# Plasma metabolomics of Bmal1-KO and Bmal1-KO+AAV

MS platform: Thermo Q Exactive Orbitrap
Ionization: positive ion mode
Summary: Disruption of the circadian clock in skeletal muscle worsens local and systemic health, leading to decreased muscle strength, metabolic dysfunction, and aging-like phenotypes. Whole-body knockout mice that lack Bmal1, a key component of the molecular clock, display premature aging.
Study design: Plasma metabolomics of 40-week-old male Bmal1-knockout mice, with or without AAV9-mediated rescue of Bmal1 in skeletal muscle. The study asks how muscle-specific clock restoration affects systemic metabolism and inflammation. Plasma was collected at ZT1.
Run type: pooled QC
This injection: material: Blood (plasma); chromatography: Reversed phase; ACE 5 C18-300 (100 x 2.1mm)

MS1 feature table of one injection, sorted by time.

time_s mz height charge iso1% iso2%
568 411.192 5.9e4 1 30 -
570 109.101 3.5e5 1 10 -
570 195.099 1.1e5 1 11 -
570 173.117 2.2e5 1 11 5
570 137.096 8.6e4 - - -
571 239.161 1.8e5 1 15 -
571 255.135 2.8e4 - - -
571 200.172 3.6e4 - - -
572 101.528 4.2e4 - - -
572 157.122 3.0e5 1 11 -
572 179.104 1.1e5 1 12 -
572 81.521 3.1e5 - - -
572 193.131 4.9e4 - - -
573 159.138 4.7e4 - - -
575 191.127 5.1e4 - - -
575 236.112 3.3e4 - - -
576 251.161 1.4e5 1 15 -
576 211.169 9.4e4 1 15 -
576 251.125 3.9e4 - - -
578 81.521 3.0e5 - - -
578 219.195 3.1e4 - - -
579 198.148 6.6e4 - - -
579 216.159 5.2e4 - - -
579 496.157 3.8e4 - - -
579 474.175 8.7e4 1 34 -
580 267.120 3.3e4 - - -
580 114.558 3.5e4 - - -
581 255.099 3.3e4 - - -
582 239.125 1.0e5 1 12 -
582 81.521 3.1e5 - - -
582 174.185 3.3e4 - - -
583 142.094 6.0e4 - - -
584 159.101 4.9e4 - - -
586 111.522 4.6e4 - - -
586 81.521 2.9e5 - - -
586 227.127 5.1e4 - - -
587 245.210 3.7e4 - - -
588 246.169 3.2e4 - - -
588 134.045 4.8e4 - - -
588 247.226 3.8e4 - - -
590 219.195 3.8e4 - - -
591 161.096 9.7e4 1 13 -
592 178.035 1.3e5 - - -
593 246.133 4.6e4 - - -
594 229.106 4.2e4 - - -
594 295.151 4.2e4 - - -
594 293.135 3.4e4 - - -
594 147.067 6.0e4 - - -
594 81.521 3.5e5 - - -
596 146.060 4.4e4 - - -
596 185.117 3.3e5 1 12 -
596 202.143 1.2e5 - - -
596 230.174 1.2e5 - - -
596 147.061 4.1e4 - - -
596 167.106 2.5e5 1 11 -
597 207.099 1.3e5 1 9 -
597 216.159 4.1e4 - - -
597 247.226 5.1e4 - - -
597 244.190 3.4e4 - - -
597 111.522 2.9e4 - - -
597 233.078 3.3e5 1 13 -
597 211.096 1.0e5 1 14 -
598 135.080 1.7e5 1 9 -
598 149.059 1.5e5 1 12 -
598 173.153 4.1e4 - - -
600 213.184 4.9e4 - - -
600 201.148 3.5e4 - - -
600 237.109 4.6e4 - - -
601 215.127 1.6e5 1 15 -
601 253.142 6.8e4 - - -
602 162.067 3.4e4 - - -
602 203.127 2.1e5 1 7 -
603 81.521 3.4e5 - - -
603 121.101 1.0e5 - - -
603 101.096 4.0e4 - - -
603 73.532 9.9e4 - - -
603 153.127 3.5e5 1 11 -
603 171.138 3.0e5 1 11 -
603 189.148 3.0e4 - - -
605 157.158 1.1e5 - - -
605 175.169 1.6e5 1 10 -
605 83.086 8.1e4 - - -
606 81.521 3.4e5 - - -
606 111.522 3.4e4 - - -
606 103.087 3.5e4 - - -
607 209.201 3.1e4 - - -
607 144.138 2.9e4 - - -
607 200.200 1.3e5 1 12 -
608 141.127 2.0e5 - - -
609 201.112 9.7e4 - - -
609 377.185 4.0e4 - - -
609 183.101 3.0e5 1 11 -
609 245.210 4.6e4 - - -
610 152.016 8.6e4 - - -
610 263.063 5.9e4 - - -
610 218.138 4.2e4 - - -
610 142.056 4.1e4 - - -
610 283.007 3.1e4 - - -
610 255.012 3.0e4 - - -
610 143.064 3.0e5 1 8 -
